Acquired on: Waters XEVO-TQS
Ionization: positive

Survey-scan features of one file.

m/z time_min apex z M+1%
753.450 3.64 1.2e8 - -
753.514 3.64 1.0e8 - -
612.441 3.64 3.8e7 - -
751.466 3.66 1.3e8 - -
751.402 3.66 8.6e7 - -
409.141 3.73 3.8e7 - -
240.330 3.75 2.8e7 - -
714.726 3.77 1.3e8 - -
714.790 3.77 1.3e8 - -
714.854 3.77 1.3e8 - -
714.982 3.77 1.3e8 - -
715.046 3.77 1.3e8 - -
715.110 3.77 1.3e8 - -
715.174 3.77 1.3e8 - -
714.918 3.77 1.3e8 - -
714.662 3.77 1.3e8 - -
715.302 3.79 1.3e8 - -
715.238 3.79 1.3e8 - -
714.598 3.79 1.3e8 - -
714.534 3.79 1.3e8 - -
202.174 3.79 1.2e8 - -
202.046 3.79 1.2e8 - -
202.302 3.79 1.2e8 - -
202.110 3.79 1.2e8 - -
202.238 3.79 1.2e8 - -
201.982 3.79 1.2e8 - -
202.366 3.79 1.2e8 - -
201.918 3.79 1.1e8 - -
201.854 3.79 1.1e8 - -
201.790 3.79 1.0e8 - -
202.430 3.79 9.8e7 - -
201.726 3.79 8.4e7 - -
201.662 3.79 6.7e7 - -
202.494 3.79 6.4e7 - -
734.248 3.79 4.1e7 - -
734.312 3.79 3.5e7 - -
459.775 3.79 2.9e7 - -
715.494 3.81 1.3e8 - -
715.366 3.81 1.3e8 - -
715.814 3.81 1.3e8 - -
714.470 3.81 1.3e8 - -
715.558 3.81 1.3e8 - -
715.750 3.81 1.3e8 - -
715.878 3.81 1.3e8 - -
716.006 3.81 1.3e8 - -
716.134 3.81 1.3e8 - -
716.198 3.81 1.2e8 - -
716.262 3.81 1.1e8 - -
714.406 3.81 1.0e8 - -
716.326 3.81 8.9e7 - -
716.390 3.81 7.9e7 - -
716.518 3.81 5.6e7 - -
714.342 3.81 4.8e7 - -
716.646 3.81 4.6e7 - -
716.838 3.81 4.3e7 - -
716.774 3.81 4.2e7 - -
716.966 3.81 3.9e7 - -
717.030 3.81 3.8e7 - -
715.942 3.83 1.3e8 - -
715.686 3.83 1.3e8 - -
716.070 3.83 1.3e8 - -
715.622 3.83 1.3e8 - -
716.454 3.83 6.1e7 - -
716.710 3.83 4.3e7 - -
717.094 3.83 3.6e7 - -
717.158 3.83 3.6e7 - -
717.222 3.83 3.1e7 - -
715.430 3.85 1.3e8 - -
716.902 3.85 4.2e7 - -
716.582 3.87 4.6e7 - -
409.013 3.92 3.6e7 - -
409.397 3.92 3.1e7 - -
409.205 3.94 3.7e7 - -
409.333 3.94 3.5e7 - -
409.077 3.94 3.4e7 - -
408.885 3.94 3.3e7 - -
409.141 3.94 3.3e7 - -
408.821 3.94 2.9e7 - -
832.818 3.96 2.8e7 - -
409.269 3.98 3.5e7 - -
831.666 3.98 2.9e7 - -
715.174 4.00 1.3e8 - -
714.662 4.00 1.3e8 - -
487.749 4.00 2.5e7 - -
714.726 4.02 1.3e8 - -
712.550 4.02 2.7e7 - -
715.238 4.09 1.3e8 - -
714.598 4.09 1.3e8 - -
832.754 4.11 2.9e7 - -
759.403 4.11 2.9e7 - -
760.235 4.13 3.1e7 - -
737.897 4.19 6.0e7 - -
738.217 4.19 5.6e7 - -
738.025 4.19 5.4e7 - -
738.153 4.19 5.2e7 - -
738.281 4.19 4.3e7 - -
832.626 4.19 2.9e7 - -
833.074 4.19 2.9e7 - -
712.550 4.23 3.3e7 - -
736.809 4.25 7.5e7 - -
694.628 4.25 3.4e7 - -
737.065 4.26 7.9e7 - -
737.129 4.26 7.8e7 - -
737.001 4.26 7.8e7 - -
736.873 4.26 7.7e7 - -
736.937 4.26 7.7e7 - -
736.745 4.26 7.2e7 - -
736.680 4.26 6.6e7 - -
737.257 4.26 6.6e7 - -
736.617 4.26 5.7e7 - -
738.089 4.26 5.7e7 - -
737.961 4.26 5.6e7 - -
737.705 4.26 5.6e7 - -
737.769 4.26 5.5e7 - -
737.833 4.26 5.5e7 - -
737.641 4.26 5.2e7 - -
737.577 4.26 5.2e7 - -
737.385 4.26 5.1e7 - -
737.449 4.26 5.0e7 - -
736.553 4.26 4.8e7 - -
738.345 4.26 3.9e7 - -
737.513 4.28 4.7e7 - -
750.954 4.28 3.3e7 - -
737.193 4.30 7.0e7 - -
737.321 4.30 5.9e7 - -
736.488 4.30 3.5e7 - -
750.826 4.32 3.3e7 - -
750.890 4.32 3.2e7 - -
536.141 4.38 2.9e7 - -
694.756 4.55 2.5e7 - -
833.138 4.61 2.9e7 - -
832.370 4.61 2.3e7 - -
833.202 4.63 2.5e7 - -
833.970 4.65 2.3e7 - -
535.757 4.66 2.4e7 - -
686.435 4.68 2.8e7 - -
409.525 4.68 2.6e7 - -
240.394 4.70 2.5e7 - -
612.377 4.72 2.4e7 - -
535.693 4.74 2.4e7 - -
240.074 4.74 2.3e7 - -
327.394 4.78 2.6e7 - -
832.306 4.80 2.6e7 - -
240.010 4.80 2.3e7 - -
832.626 4.82 2.6e7 - -
831.602 4.82 2.5e7 - -
833.906 4.82 2.3e7 - -
408.693 4.86 3.0e7 - -
535.885 4.89 2.8e7 - -
513.801 4.95 2.4e7 - -
612.377 4.97 2.7e7 - -
585.365 4.99 2.2e7 - -
515.914 5.05 2.4e7 - -
585.109 5.06 2.6e7 - -
585.237 5.06 2.5e7 - -
240.394 5.06 2.4e7 - -
712.550 5.08 2.7e7 - -
832.562 5.12 2.6e7 - -
240.330 5.14 2.7e7 - -
686.691 5.14 2.2e7 - -
694.692 5.16 2.8e7 - -
694.756 5.16 2.7e7 - -
535.693 5.18 2.4e7 - -
103.964 5.25 6.3e7 - -
104.348 5.25 5.4e7 - -
103.644 5.25 3.8e7 - -
832.306 5.25 2.5e7 - -
833.202 5.25 2.4e7 - -
104.156 5.27 6.5e7 - -
104.092 5.27 6.4e7 - -
104.028 5.27 6.4e7 - -
104.220 5.27 6.2e7 - -
103.900 5.27 6.2e7 - -
104.284 5.27 5.7e7 - -
103.708 5.27 4.7e7 - -
104.412 5.27 3.4e7 - -
103.836 5.29 6.2e7 - -
103.772 5.29 5.2e7 - -
833.138 5.29 2.8e7 - -
694.820 5.29 2.4e7 - -
612.377 5.31 2.6e7 - -
536.205 5.41 2.6e7 - -
240.010 5.45 2.4e7 - -
585.045 5.50 2.5e7 - -
686.563 5.54 2.2e7 - -
686.435 5.64 2.7e7 - -
833.778 5.65 2.5e7 - -
239.946 5.65 2.3e7 - -
694.756 5.67 2.6e7 - -
833.714 5.67 2.3e7 - -
536.269 5.69 2.3e7 - -
831.602 5.71 2.6e7 - -
715.302 5.71 2.5e7 - -
240.074 5.71 2.4e7 - -
612.377 5.71 2.4e7 - -
240.330 5.77 2.4e7 - -
833.970 5.77 2.2e7 - -
240.010 5.79 2.3e7 - -
240.074 5.85 2.4e7 - -
694.948 5.88 2.2e7 - -
